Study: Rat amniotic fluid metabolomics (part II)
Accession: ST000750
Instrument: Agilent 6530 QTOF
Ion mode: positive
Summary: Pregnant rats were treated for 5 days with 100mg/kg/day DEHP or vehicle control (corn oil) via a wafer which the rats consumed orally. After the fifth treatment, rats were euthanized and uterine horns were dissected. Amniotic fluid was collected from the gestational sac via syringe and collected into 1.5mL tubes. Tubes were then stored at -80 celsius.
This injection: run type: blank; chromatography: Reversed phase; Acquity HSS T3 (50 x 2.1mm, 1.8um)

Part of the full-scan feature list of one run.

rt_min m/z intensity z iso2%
10.28 462.732 4.6e3 2 -
10.28 406.188 4.5e3 2 -
10.35 521.010 4.1e3 2 -
10.35 521.259 4.1e3 2 -
10.36 207.159 8.5e3 - -
10.36 291.113 5.7e3 - -
10.36 131.106 4.5e3 - -
10.38 123.057 3.6e3 - -
10.40 135.035 4.5e3 - -
10.41 212.069 3.6e3 - -
10.41 130.065 8.5e3 1 -
10.41 228.037 3.9e3 - -
10.42 189.079 4.7e3 - -
10.42 172.076 4.4e3 - -
10.46 606.827 1.0e4 2 -
10.47 606.576 7.0e3 2 -
10.47 286.203 3.9e3 - -
10.49 629.319 5.4e3 2 -
10.49 230.145 4.7e3 - -
10.49 503.657 4.3e3 - -
10.49 504.057 4.1e3 - -
10.50 629.570 7.9e3 2 -
10.51 607.812 1.1e4 2 -
10.51 486.450 7.0e3 - -
10.51 503.857 6.4e3 - -
10.51 486.650 5.5e3 - -
10.51 486.251 4.8e3 - -
10.51 607.563 8.1e3 2 -
10.51 255.115 5.1e3 - -
10.51 293.072 4.3e3 1 -
10.52 237.104 6.0e3 1 -
10.53 362.089 1.6e4 1 8
10.61 467.252 7.1e3 2 -
10.61 583.294 4.0e3 1 -
10.63 404.556 4.9e3 - -
10.64 149.059 4.3e3 1 -
10.66 285.096 8.7e3 - -
10.67 211.128 5.0e3 - -
10.68 296.153 1.5e4 2 -
10.68 547.334 1.0e4 1 -
10.68 564.359 6.2e3 1 -
10.69 293.144 6.2e3 2 -
10.69 247.095 4.1e3 1 -
10.69 327.138 3.6e3 2 -
10.70 776.835 5.0e3 2 -
10.71 506.756 5.6e3 2 -
10.72 506.506 4.6e3 2 -
10.75 171.102 5.4e3 - -
10.76 211.096 1.4e4 1 -
10.76 134.548 3.9e3 - -
10.77 312.218 1.0e4 - -
10.81 453.707 8.0e3 2 -
10.81 906.405 3.5e3 1 26
10.86 275.080 4.2e3 1 -
10.91 357.127 1.2e4 1 9
10.93 554.261 5.8e3 1 -
10.94 310.203 1.2e4 1 -
10.94 194.118 4.6e3 - -
11.01 325.172 1.0e4 1 5
11.02 264.680 8.0e3 2 -
11.04 167.082 4.3e3 - -
11.06 569.803 1.4e4 2 -
11.06 601.266 4.2e3 1 14
11.07 227.126 4.6e3 - -
11.10 195.101 4.2e3 - -
11.11 637.061 8.7e3 2 -
11.12 637.311 1.2e4 2 -
11.15 217.048 2.8e4 1 -
11.15 163.040 6.1e3 - -
11.17 346.123 5.5e3 - -
11.20 310.203 1.3e4 1 -
11.20 349.152 3.6e3 - -
11.21 613.342 1.7e4 1 8
11.21 318.166 1.5e4 2 -
11.21 591.361 4.5e3 1 -
11.21 307.174 3.8e3 2 -
11.21 315.156 4.3e3 - -
11.23 184.991 5.5e3 - -
11.25 300.217 5.9e3 1 -
11.25 580.298 3.7e3 - -
11.31 229.142 4.2e3 - -
11.36 416.316 4.6e3 1 -
11.37 310.203 8.2e3 1 -
11.37 486.141 4.8e3 1 -
11.39 522.016 1.3e4 - -
11.39 521.767 1.1e4 2 -
11.39 695.353 6.0e3 3 -
11.39 522.519 3.6e3 - -
11.50 547.028 1.7e4 2 -
11.50 546.779 1.4e4 2 -
11.51 728.702 4.0e3 3 -
11.51 310.203 7.5e3 - -
11.52 588.412 3.6e3 1 27
11.55 590.543 4.5e3 2 -
11.56 590.293 3.6e3 2 -
11.56 333.145 1.2e4 1 -
11.57 568.785 4.7e3 2 -
11.57 568.536 4.6e3 2 -
11.61 635.171 5.6e3 - -
11.61 634.889 5.2e3 - -
11.61 740.702 7.3e3 - -
11.61 740.537 5.2e3 3 -
11.61 635.315 4.1e3 - -
11.62 635.029 6.1e3 - -
11.63 741.035 4.7e3 - -
11.63 888.646 4.1e3 - -
11.63 888.844 4.0e3 - -
11.66 213.067 6.7e3 - -
11.66 212.069 4.6e3 - -
11.66 191.084 3.5e3 - -
11.69 340.179 1.0e4 2 -
11.69 657.365 6.1e3 1 13
11.71 690.149 4.9e3 - -
11.72 245.071 4.2e3 1 -
11.74 143.996 5.4e3 - -
11.74 689.950 4.8e3 - -
11.74 730.612 4.6e3 2 -
11.74 581.697 4.4e3 - -
11.75 577.702 1.3e4 - -
11.75 584.690 8.3e3 1 -
11.75 481.251 5.4e3 - -
11.75 584.492 5.0e3 1 -
11.75 487.410 4.2e3 2 -
11.75 730.864 4.0e3 - -
11.76 577.501 2.8e4 - -
11.76 720.875 2.7e4 1 -
11.76 584.891 7.8e3 1 -
11.76 585.091 4.7e3 1 -
11.76 581.495 4.6e3 - -
11.76 481.086 4.4e3 3 -
11.81 211.098 1.2e4 1 -
11.83 310.202 2.7e4 1 -
11.85 370.495 5.3e3 3 -
11.86 539.271 2.0e4 2 -
11.86 547.253 1.7e4 2 -
11.86 377.820 3.6e3 3 -
11.98 643.320 1.1e4 3 -
12.01 333.145 1.0e4 1 -
12.05 698.786 7.4e3 2 -
12.06 717.757 3.6e3 2 -
12.07 296.073 1.7e4 1 7
12.07 167.082 4.0e3 - -
12.08 322.181 1.3e4 1 6
12.12 728.359 6.5e3 3 -
12.12 143.996 5.3e3 - -
12.13 572.958 1.5e4 - -
12.13 308.165 8.5e3 1 -
12.13 362.192 6.3e3 2 -
12.13 694.742 4.8e3 - -
12.14 686.550 2.7e4 1 -
12.14 687.350 2.4e4 - -
12.14 858.439 1.6e4 - -
12.14 858.189 1.5e4 2 -
12.14 694.539 6.8e3 - -
12.14 694.142 3.8e3 1 19
12.15 857.939 8.4e3 1 -
12.15 694.339 6.2e3 1 -
12.15 578.784 5.0e3 3 -
12.15 578.948 5.0e3 - -
12.16 572.293 1.4e4 1 -
12.17 301.119 6.7e3 1 -
12.17 355.128 6.3e3 1 -
12.18 823.211 7.0e3 1 -
12.18 823.413 5.4e3 - -
12.18 823.614 3.7e3 - -
12.19 823.014 5.2e3 1 -
12.22 312.218 5.1e3 1 -
12.23 208.098 9.1e3 - -
12.25 230.081 3.9e3 1 -
12.26 347.161 4.5e3 - -
12.27 303.196 3.7e3 1 -
12.27 586.274 8.2e3 - -
12.27 632.326 6.4e3 - -
12.27 633.123 4.3e3 - -
12.28 632.723 1.3e4 - -
12.28 632.524 1.3e4 1 -
12.28 632.924 8.0e3 - -
12.28 790.656 4.8e3 - -
12.28 633.129 4.3e3 - -
12.29 790.405 4.5e3 2 -
12.30 585.272 2.2e4 - -
12.30 714.850 5.3e3 - -
12.31 714.685 5.9e3 - -
12.31 857.624 5.5e3 - -
12.31 857.821 4.3e3 - -
12.31 715.019 3.7e3 - -
12.32 857.424 6.1e3 - -
12.32 857.224 4.8e3 - -
12.36 362.118 2.5e4 1 7
12.36 384.100 4.9e3 - -
12.47 763.571 3.6e3 1 -
12.48 763.768 7.4e3 - -
12.48 764.168 6.5e3 - -
12.48 764.367 4.6e3 - -
12.49 763.968 8.6e3 - -
12.52 332.244 6.4e3 1 -
12.53 532.754 3.9e3 2 -
12.53 384.205 3.6e3 2 -
12.54 619.338 8.2e3 2 -
12.54 521.763 5.2e3 2 -
